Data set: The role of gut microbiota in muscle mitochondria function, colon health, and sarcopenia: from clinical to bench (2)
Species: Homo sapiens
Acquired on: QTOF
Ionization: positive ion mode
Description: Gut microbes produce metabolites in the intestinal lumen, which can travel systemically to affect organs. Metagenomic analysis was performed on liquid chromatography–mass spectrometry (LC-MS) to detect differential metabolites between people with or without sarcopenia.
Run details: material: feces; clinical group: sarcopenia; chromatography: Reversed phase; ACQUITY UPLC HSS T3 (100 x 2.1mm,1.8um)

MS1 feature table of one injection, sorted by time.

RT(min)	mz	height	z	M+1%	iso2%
1.59	101.1	6.4e2	-	-	-
1.59	200.1	4.4e2	-	-	-
1.59	114.1	4.0e2	-	-	-
1.59	328.2	3.1e2	-	-	-
1.60	434.2	6.8e2	-	-	-
1.60	124.1	4.4e2	-	-	-
1.60	241.1	3.7e2	-	-	-
1.60	280.1	3.6e2	-	-	-
1.60	264.1	3.6e2	-	-	-
1.61	382.1	2.0e3	1	17	-
1.61	335.1	1.9e3	1	20	-
1.61	346.2	3.5e2	-	-	-
1.62	272.1	1.1e3	-	-	-
1.62	481.2	1.0e3	-	-	-
1.62	130.1	9.1e2	-	-	-
1.62	257.1	6.6e2	-	-	-
1.62	198.1	3.6e2	-	-	-
1.63	143.1	2.3e3	-	-	-
1.63	71.0	8.3e2	-	-	-
1.63	141.0	8.2e2	-	-	-
1.63	261.1	5.9e2	-	-	-
1.63	246.1	3.7e2	-	-	-
1.64	286.1	9.3e2	-	-	-
1.64	85.0	7.5e2	-	-	-
1.64	237.1	6.9e2	-	-	-
1.64	300.1	4.4e2	-	-	-
1.64	241.1	3.5e2	-	-	-
1.64	168.1	3.0e2	-	-	-
1.64	173.0	1.9e3	-	-	-
1.64	83.0	1.3e3	-	-	-
1.64	359.2	1.2e3	1	31	-
1.64	137.0	9.1e2	-	-	-
1.64	297.2	7.7e2	-	-	-
1.64	389.2	7.2e2	-	-	-
1.64	301.1	4.0e2	-	-	-
1.64	163.1	3.8e2	-	-	-
1.64	128.1	3.8e2	-	-	-
1.64	325.1	3.8e2	-	-	-
1.64	59.0	3.1e2	-	-	-
1.64	323.1	2.9e2	-	-	-
1.65	199.2	1.0e3	-	-	-
1.65	221.1	9.1e2	-	-	-
1.65	84.1	7.7e2	-	-	-
1.65	53.0	6.6e2	-	-	-
1.65	181.1	6.0e2	-	-	-
1.65	373.2	4.2e2	-	-	-
1.65	222.1	3.5e2	-	-	-
1.65	272.1	2.5e2	-	-	-
1.66	267.1	1.2e3	1	21	-
1.66	215.1	1.1e3	-	-	-
1.66	210.1	6.9e2	-	-	-
1.66	200.1	6.5e2	-	-	-
1.66	129.0	4.0e2	-	-	-
1.66	277.1	3.4e2	-	-	-
1.66	317.2	3.3e2	-	-	-
1.66	271.2	2.9e2	-	-	-
1.67	197.1	2.3e3	-	-	-
1.67	209.1	6.5e2	-	-	-
1.67	304.2	4.7e2	-	-	-
1.67	128.0	3.8e2	-	-	-
1.68	112.1	1.1e3	-	-	-
1.68	172.0	7.8e2	-	-	-
1.68	175.0	7.4e2	-	-	-
1.68	113.0	6.1e2	-	-	-
1.68	179.1	3.9e2	-	-	-
1.68	337.1	3.8e2	-	-	-
1.68	69.5	3.5e2	-	-	-
1.68	309.1	3.0e2	-	-	-
1.69	158.0	7.9e2	-	-	-
1.69	137.0	4.9e2	-	-	-
1.69	133.0	4.8e2	-	-	-
1.69	94.1	4.1e2	-	-	-
1.69	281.1	1.5e3	1	28	-
1.69	191.1	1.5e3	-	-	-
1.69	211.1	1.0e3	-	-	-
1.69	251.1	7.3e2	-	-	-
1.69	78.0	3.7e2	-	-	-
1.69	246.1	3.4e2	-	-	-
1.69	158.1	2.7e2	-	-	-
1.70	85.0	7.7e2	-	-	-
1.70	182.1	7.2e2	-	-	-
1.70	119.0	4.2e2	-	-	-
1.70	200.0	3.8e2	-	-	-
1.70	169.1	3.4e2	-	-	-
1.70	87.0	3.3e2	-	-	-
1.70	296.1	3.2e2	-	-	-
1.70	272.2	2.5e2	-	-	-
1.71	84.0	7.9e2	-	-	-
1.71	193.1	5.0e2	-	-	-
1.71	239.1	4.8e2	-	-	-
1.71	154.0	4.1e2	-	-	-
1.71	329.2	3.3e2	-	-	-
1.72	343.2	2.3e3	-	-	-
1.72	242.1	5.3e2	-	-	-
1.72	290.2	3.4e2	-	-	-
1.72	171.0	3.3e2	-	-	-
1.73	245.1	1.8e3	-	-	-
1.73	177.1	1.4e3	-	-	-
1.73	235.1	8.1e2	-	-	-
1.73	332.0	5.3e2	-	-	-
